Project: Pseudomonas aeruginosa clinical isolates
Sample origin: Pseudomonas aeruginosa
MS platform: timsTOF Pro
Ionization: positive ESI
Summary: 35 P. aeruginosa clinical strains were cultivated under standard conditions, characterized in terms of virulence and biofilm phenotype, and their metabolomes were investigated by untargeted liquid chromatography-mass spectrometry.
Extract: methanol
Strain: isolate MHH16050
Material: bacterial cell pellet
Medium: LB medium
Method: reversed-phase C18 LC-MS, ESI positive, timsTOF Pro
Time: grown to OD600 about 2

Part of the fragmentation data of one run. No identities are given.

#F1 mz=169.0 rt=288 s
strong (>30%): 70.7 169.0
medium (5-30%): 71.7 72.7 81.6 96.5 97.5 98.5 151.1
weak (<5%): 68.7 81.5 89.6 122.3 141.2

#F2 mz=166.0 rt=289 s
strong (>30%): 77.6 103.4 120.3
medium (5-30%): 85.5 91.5 105.4 107.4 118.3 121.3 136.2
weak (<5%): 56.8 78.6 104.4 106.4

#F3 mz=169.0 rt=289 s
strong (>30%): 70.7 169.0
medium (5-30%): 72.7 96.5 98.5 141.2
weak (<5%): 56.8 61.7 71.7 79.6 98.4 113.4 120.3 137.1

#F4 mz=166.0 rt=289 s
strong (>30%): 120.3
medium (5-30%): 77.6 79.6 103.4 105.4 121.3
weak (<5%): 51.8 85.5 89.5 104.4 106.4 110.4 120.3 133.7

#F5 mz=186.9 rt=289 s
strong (>30%): 186.9
medium (5-30%): 51.8 56.7 61.8 65.7 68.7 73.6 86.6 92.5 105.4 115.3 116.3 116.3 157.1

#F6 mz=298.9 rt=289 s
strong (>30%): 70.7 86.6 155.1 173.0 200.9
medium (5-30%): 56.8 72.7 84.6 117.3 126.3 136.2 172.0 176.0 279.9

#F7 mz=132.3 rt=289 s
strong (>30%): 86.6
medium (5-30%): 56.8 63.7 68.6 69.7 71.7 79.6 87.6 88.5 89.5

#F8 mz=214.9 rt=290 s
strong (>30%): 70.7 72.7 116.3
medium (5-30%): 55.8 73.7 86.6
weak (<5%): 84.6 121.3 127.3 141.2 150.1

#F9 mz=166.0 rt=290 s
strong (>30%): 120.3
medium (5-30%): 77.6 103.4 105.4 121.3
weak (<5%): 65.7 72.6 78.6 79.6 85.5 91.5 102.4 104.4 107.4

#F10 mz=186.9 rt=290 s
strong (>30%): 186.9
medium (5-30%): 65.7 68.7 74.7 76.6 77.6 86.6 89.5 90.5 98.4 99.5 130.2 144.1 170.0

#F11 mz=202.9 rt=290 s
strong (>30%): 184.9 202.9
medium (5-30%): 77.6 82.6 83.6 86.6 105.4 113.3 155.1 156.1 158.1 161.1 184.0 185.9

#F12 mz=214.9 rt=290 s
strong (>30%): 70.7 72.7 116.3
medium (5-30%): 55.8 57.8 73.7 86.6
weak (<5%): 56.8 84.6 93.5 111.4 117.3 143.2 214.9

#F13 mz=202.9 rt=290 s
strong (>30%): 184.9 202.9
medium (5-30%): 51.8 66.7 72.7 77.6 85.6 103.4 104.4 129.2 130.2 132.2 184.8 185.9

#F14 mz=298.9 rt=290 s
strong (>30%): 86.6 155.1 173.0 200.9
medium (5-30%): 70.7 72.7 84.6 120.3 133.2 166.0 172.0 174.0 201.9 279.9

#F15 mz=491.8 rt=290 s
strong (>30%): 86.6 102.4 216.9 244.8
medium (5-30%): 69.7 74.7 74.7 84.6 87.6 87.6 133.2 144.1 228.9 245.9

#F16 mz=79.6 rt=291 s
strong (>30%): 64.7 79.6
medium (5-30%): 61.8 62.8
weak (<5%): 47.8 49.8 61.7 61.7 63.7 77.6 79.6

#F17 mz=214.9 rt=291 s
strong (>30%): 55.8 70.7 72.7 116.3
medium (5-30%): 56.8 57.8 73.7 129.3 157.1 158.1
weak (<5%): 56.8 91.5 127.3 146.1

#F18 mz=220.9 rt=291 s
strong (>30%): 130.2 132.2 157.1 158.1 175.0
medium (5-30%): 103.4 104.4 115.3 127.7 157.1 158.6 159.0 176.0 202.9

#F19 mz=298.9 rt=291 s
strong (>30%): 84.6 86.6 126.3 155.1 172.0 173.0 200.9 201.9
medium (5-30%): 70.7 98.5 99.4 144.2 156.1 233.9

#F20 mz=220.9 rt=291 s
strong (>30%): 130.2 132.2 158.1 175.0
medium (5-30%): 58.3 70.7 84.6 88.5 103.4 104.4 107.4 133.2 146.1 157.1

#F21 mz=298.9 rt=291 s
strong (>30%): 84.6 86.6 105.4 155.1 166.0 172.0 173.0 174.0 200.9 261.9
medium (5-30%): 70.7 70.7 72.7 233.9

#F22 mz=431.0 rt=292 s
strong (>30%): 70.7 86.6 202.9
medium (5-30%): 69.7 71.7 87.6 125.3 147.1 185.0 199.9 210.9 227.9 229.9 317.0

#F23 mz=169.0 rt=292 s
strong (>30%): 70.7 169.0
medium (5-30%): 72.7 98.5
weak (<5%): 71.7 96.5 113.4 141.2

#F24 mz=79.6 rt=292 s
strong (>30%): 64.7 79.6
medium (5-30%): 47.8 61.8 62.8 63.7
weak (<5%): 49.8 61.2 79.6

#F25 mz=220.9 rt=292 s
strong (>30%): 130.2 132.2 158.1 175.0
medium (5-30%): 70.7 77.6 78.6 84.6 91.5 95.5 104.4 110.4 157.1 220.9

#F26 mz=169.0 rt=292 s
strong (>30%): 70.7 169.0
medium (5-30%): 72.7 96.5 98.5 141.2
weak (<5%): 99.5 152.1

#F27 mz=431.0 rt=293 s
strong (>30%): 70.7 86.6 202.9
medium (5-30%): 69.7 72.7 130.2 138.2 183.0 194.9 211.9 216.9 227.9 282.9 332.1

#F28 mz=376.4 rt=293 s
strong (>30%): 72.7 84.6 86.6 102.4 118.3 200.9 228.9
medium (5-30%): 84.6 152.1 171.0 183.0 212.9 230.8 241.9

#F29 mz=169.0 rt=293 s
strong (>30%): 70.7 169.0
medium (5-30%): 72.7 96.5 98.5 141.2
weak (<5%): 113.4 152.1

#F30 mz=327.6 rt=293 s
strong (>30%): 84.6 110.4
medium (5-30%): 68.7 70.7 70.7 72.7 81.5 86.6 87.6 101.5 111.4 112.4 158.0 224.9

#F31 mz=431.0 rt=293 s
strong (>30%): 70.7 86.6 202.9
medium (5-30%): 70.7 72.7 110.3 194.9 203.9 210.9 216.8 227.9 282.9 317.0 332.1

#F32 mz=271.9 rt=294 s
strong (>30%): 70.7 127.3
medium (5-30%): 71.7 86.6 110.4 155.1 214.9
weak (<5%): 56.8 69.7 85.6 116.3 124.2 149.1 173.5

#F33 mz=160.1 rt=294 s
strong (>30%): 130.2 160.1
medium (5-30%): 65.7 77.6 84.6 90.5 103.4 115.3 117.3 128.2 131.2 132.2 143.2 144.2

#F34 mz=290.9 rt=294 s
strong (>30%): 86.6 105.4 114.3 128.2 130.2 142.2 146.1 158.1 160.1
medium (5-30%): 82.6 83.6 110.4 132.2 146.1

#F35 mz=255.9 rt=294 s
strong (>30%): 196.9
medium (5-30%): 55.8 70.7 71.7 72.7 98.5 152.1 169.1 184.9 195.9 255.9
weak (<5%): 108.4 124.3 154.1

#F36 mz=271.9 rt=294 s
strong (>30%): 70.7 127.3
medium (5-30%): 56.8 72.7 84.6 85.5 85.6 86.6 109.4 155.1 174.0 196.9 203.9 214.9

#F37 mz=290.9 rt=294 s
strong (>30%): 86.6 100.4 130.2 146.1 146.1 158.1 160.1 174.0 244.8
medium (5-30%): 56.8 120.3 128.2 132.2 161.1

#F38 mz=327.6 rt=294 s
strong (>30%): 56.8 70.7 84.6 110.4
medium (5-30%): 55.8 69.7 81.6 83.6 84.6 86.6 93.5 99.4 224.9 263.9

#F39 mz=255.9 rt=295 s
strong (>30%): 98.5 169.1 196.9 255.9
medium (5-30%): 55.8 70.7 72.7 85.6 105.4 110.4 152.1 195.9 197.9 238.9

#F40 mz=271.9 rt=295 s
strong (>30%): 70.7 127.3
medium (5-30%): 65.7 69.7 84.6 85.5 99.5 102.4 121.2 132.2 152.1 155.1 208.9 214.9

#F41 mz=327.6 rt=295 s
strong (>30%): 70.7 84.6 86.6 99.4 110.4
medium (5-30%): 56.8 78.6 111.4 158.1 167.0 212.4 212.9 214.9 226.9

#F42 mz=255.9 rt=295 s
strong (>30%): 196.9 255.9
medium (5-30%): 55.8 70.7 71.7 72.7 85.6 86.6 98.5 169.1 195.9 238.9
weak (<5%): 97.5 107.4

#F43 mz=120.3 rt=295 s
strong (>30%): 61.7 79.6 120.3
medium (5-30%): 51.8 61.7 73.6 73.7 77.6 80.6 89.5 92.5 93.5 97.4 103.4

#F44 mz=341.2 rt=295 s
strong (>30%): 70.7 243.9
medium (5-30%): 55.8 56.8 86.6 110.4 125.3 138.2 144.1 157.1 158.1 166.0 225.9 243.9

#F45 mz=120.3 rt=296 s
strong (>30%): 79.6 103.4 120.3
medium (5-30%): 51.8 58.8 65.7 73.6 74.7 77.6 89.5 91.5 92.5 97.4 120.3

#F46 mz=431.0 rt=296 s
strong (>30%): 70.7 86.6 202.9
medium (5-30%): 69.7 84.6 84.6 183.0 185.0 199.9 210.9 227.9 227.9 282.9 332.1

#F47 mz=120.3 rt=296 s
strong (>30%): 79.6 103.4 120.3
medium (5-30%): 61.7 74.1 77.6 92.5 93.5 97.4
weak (<5%): 51.8 68.7 89.5 104.4 120.3

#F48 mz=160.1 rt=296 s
strong (>30%): 130.2 160.1
medium (5-30%): 73.6 83.6 103.4 115.3 117.3 131.2 132.2 134.7 142.2 143.2 158.1 160.1

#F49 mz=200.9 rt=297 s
strong (>30%): 60.8 84.6 86.6 105.4 126.3 128.3 130.2 184.9
medium (5-30%): 83.6 110.4 110.4 112.4 114.4 173.0

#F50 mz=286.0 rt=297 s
strong (>30%): 70.7
medium (5-30%): 68.7 71.7 86.6 183.0 189.0
weak (<5%): 74.7 84.6 87.6 122.3 175.0 192.9 213.3 213.9

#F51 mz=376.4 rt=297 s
strong (>30%): 72.7 84.6 118.3 230.8
medium (5-30%): 70.7 73.7 86.6 102.4 130.2 167.0 183.0 200.9 212.9 228.9

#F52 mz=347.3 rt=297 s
strong (>30%): 86.6
medium (5-30%): 69.7 87.6 102.4 130.2 183.0 215.9 216.9 227.9 233.9
weak (<5%): 84.6 173.0 198.9 200.0

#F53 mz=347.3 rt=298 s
strong (>30%): 86.6 216.9
medium (5-30%): 69.7 87.6 87.6 102.4 130.2 183.0 200.0 210.9 215.9 227.9 233.9
weak (<5%): 136.2

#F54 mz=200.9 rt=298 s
strong (>30%): 60.8 86.6 110.4
medium (5-30%): 69.7 79.6 84.6 87.6 93.5 97.5 111.4 114.4 128.3 131.3 155.1

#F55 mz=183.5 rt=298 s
strong (>30%): 83.6 93.5 110.4
medium (5-30%): 55.8 56.8 57.7 66.7 70.7 82.6 86.6
weak (<5%): 68.7 77.6 94.5 129.1

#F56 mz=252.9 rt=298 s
strong (>30%): 110.4 194.9
medium (5-30%): 70.7 84.6 85.5 86.6 98.5 112.4 121.3 125.3 136.2 167.1 194.0 216.7

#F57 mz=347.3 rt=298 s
strong (>30%): 86.6
medium (5-30%): 87.6 130.2 152.1 183.0 199.9 210.9 215.9 216.9 227.9 233.9
weak (<5%): 69.7 120.3 199.9

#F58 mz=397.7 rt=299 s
strong (>30%): 110.4 226.9
medium (5-30%): 83.6 84.6 86.6 111.4 143.2 166.0 208.9
weak (<5%): 84.6 138.2 227.9 272.9 308.0

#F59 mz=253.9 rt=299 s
strong (>30%): 194.9
medium (5-30%): 70.7 84.6 84.6 98.5 110.4 122.3 129.3 155.1 167.1 195.9 197.0 198.7 253.9

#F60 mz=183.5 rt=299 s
strong (>30%): 83.6 93.5 110.4
medium (5-30%): 56.8 57.7 69.7 70.7 81.6 84.6 86.6 94.5 96.5 97.5 98.4

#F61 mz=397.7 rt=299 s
strong (>30%): 110.4 226.9
medium (5-30%): 86.6 138.2 143.2 156.1 208.9
weak (<5%): 70.7 83.6 111.4 171.0 181.0 227.9 308.0

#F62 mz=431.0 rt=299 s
strong (>30%): 70.7 86.6 202.9
medium (5-30%): 72.7 113.4 116.3 138.2 148.1 185.0 200.0 200.9 203.9 227.9
weak (<5%): 84.6

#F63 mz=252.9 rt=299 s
strong (>30%): 70.7 194.9
medium (5-30%): 84.6 93.5 98.5 105.4 109.4 110.4 121.3 125.3 129.3 167.1 198.7 234.9

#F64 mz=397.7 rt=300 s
strong (>30%): 110.4 226.9
medium (5-30%): 86.6 111.4 143.2 156.1 227.9 308.0
weak (<5%): 83.6 93.5 181.0 208.9 290.0 397.7

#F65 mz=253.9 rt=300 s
strong (>30%): 194.9 253.9
medium (5-30%): 70.7 80.6 82.6 83.6 84.6 98.5 110.4 125.3 138.2 167.1 195.9 196.9

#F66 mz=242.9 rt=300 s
strong (>30%): 70.7 86.6
medium (5-30%): 56.8 74.7 84.6 84.6 87.6 104.4 112.4 122.3 127.2 129.3 132.3 139.1

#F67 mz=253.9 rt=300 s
strong (>30%): 194.9
medium (5-30%): 70.7 70.7 72.7 83.6 85.5 98.5 110.4 121.3 125.3 194.0 195.9 236.9 253.9

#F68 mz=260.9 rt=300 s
strong (>30%): 84.6 86.6 102.4 132.3 196.9
medium (5-30%): 56.8 85.6 103.4 129.2 133.3 141.2 170.0 242.9
weak (<5%): 57.8

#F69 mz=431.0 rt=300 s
strong (>30%): 70.7 86.6 202.9
medium (5-30%): 129.3 152.1 183.0 185.0 200.0 203.9 210.9 227.9 282.9 317.0 332.1

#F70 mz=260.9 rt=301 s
strong (>30%): 84.6 86.6 102.4 132.3 196.9
medium (5-30%): 56.8 70.7 242.9
weak (<5%): 87.6 130.3 133.3 158.1 198.0 214.9

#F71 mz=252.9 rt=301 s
strong (>30%): 70.7 110.4 121.3 194.9
medium (5-30%): 61.8 84.6 85.5 86.6 91.5 116.3 125.3 129.3 178.4 216.7

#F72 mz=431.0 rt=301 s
strong (>30%): 70.7 86.6 202.9
medium (5-30%): 69.7 72.7 129.3 138.2 200.0 203.9 210.9 227.9 282.9 317.0 332.1

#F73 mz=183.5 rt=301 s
strong (>30%): 70.7 83.6 110.4
medium (5-30%): 54.8 56.8 61.7 66.7 69.7 82.6 86.6 93.5 111.4 115.3 121.2

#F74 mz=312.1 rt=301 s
strong (>30%): 70.7 212.9
medium (5-30%): 55.8 72.7 86.6 97.5 116.3 121.3 136.1 166.0 169.1 170.1 196.9 217.8

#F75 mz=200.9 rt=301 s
strong (>30%): 60.8 86.6
medium (5-30%): 56.8 72.7 87.6 114.4 126.3 128.3 153.1 156.1 173.0
weak (<5%): 87.6 184.9 200.9

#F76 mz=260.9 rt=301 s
strong (>30%): 84.6 86.6 102.4 132.3 196.9
medium (5-30%): 56.8 70.7 85.6 110.4 141.2 197.9 242.9
weak (<5%): 87.6 129.2

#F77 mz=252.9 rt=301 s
strong (>30%): 70.7 194.9
medium (5-30%): 61.8 68.7 83.6 84.6 98.5 110.4 121.3 125.3 136.2 156.1 167.1 194.0

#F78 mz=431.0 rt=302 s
strong (>30%): 70.7 86.6 202.9
medium (5-30%): 69.7 87.6 102.4 122.3 148.1 162.0 183.0 200.0 203.9 212.9 300.0

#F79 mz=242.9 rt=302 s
strong (>30%): 70.7 84.6 85.6 86.6 132.3
medium (5-30%): 83.6 84.6 85.6 115.4 123.3 127.2 155.1 162.0 196.9

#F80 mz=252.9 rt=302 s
strong (>30%): 110.4 194.9
medium (5-30%): 70.7 83.6 84.6 86.6 102.4 121.3 125.3 154.1 155.0 156.1 167.1 194.0

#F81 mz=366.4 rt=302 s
strong (>30%): 110.4 166.0
medium (5-30%): 69.7 70.7 83.6 86.6 93.5 95.5 167.0 178.0 222.9 233.9 234.9 250.9

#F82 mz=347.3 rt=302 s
strong (>30%): 86.6
medium (5-30%): 69.7 87.6 120.3 130.2 136.2 175.0 183.0 200.0 210.9 215.9 216.9 227.9 233.9

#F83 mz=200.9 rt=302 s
strong (>30%): 60.8 86.6
medium (5-30%): 72.7 114.4 126.3 156.1 173.0 200.9
weak (<5%): 68.7 70.7 87.6 110.4 128.3 141.2

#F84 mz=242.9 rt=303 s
strong (>30%): 84.6 84.6 86.6 132.3
medium (5-30%): 45.9 56.8 70.7 71.7 77.7 110.3 127.2 152.1 196.9 198.4

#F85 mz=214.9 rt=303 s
strong (>30%): 70.7 72.7 116.3
medium (5-30%): 55.8 60.8 70.7 71.7 74.7 84.6 86.6 110.4 117.3 130.2 142.2

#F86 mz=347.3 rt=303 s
strong (>30%): 86.6 216.9
medium (5-30%): 69.7 87.6 87.6 120.3 130.2 183.0 198.9 199.9 215.9 227.9 233.9
weak (<5%): 210.9

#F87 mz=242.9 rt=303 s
strong (>30%): 70.7 84.6 86.6 127.2
medium (5-30%): 56.8 58.8 84.6 87.6 110.4 117.3 132.3 146.1 196.9 197.0

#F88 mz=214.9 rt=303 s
strong (>30%): 72.7 116.3
medium (5-30%): 55.8 57.8 70.7 73.7 77.6 86.6 101.5 102.4 130.2 154.1 170.0 181.0

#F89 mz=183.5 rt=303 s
strong (>30%): 83.6 93.5 110.4
medium (5-30%): 54.8 56.8 69.7 70.7 81.6 82.6 86.6 111.4
weak (<5%): 61.8 80.6 84.6

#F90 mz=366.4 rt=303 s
strong (>30%): 110.4 166.0 250.9
medium (5-30%): 69.7 83.6 84.6 86.6 93.5 111.4 116.3 222.9 233.9 234.9 252.9

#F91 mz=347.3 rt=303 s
strong (>30%): 86.6 216.9
medium (5-30%): 69.7 87.6 120.3 130.2 183.0 200.0 210.9 215.9 227.9 233.9
weak (<5%): 87.6 198.9
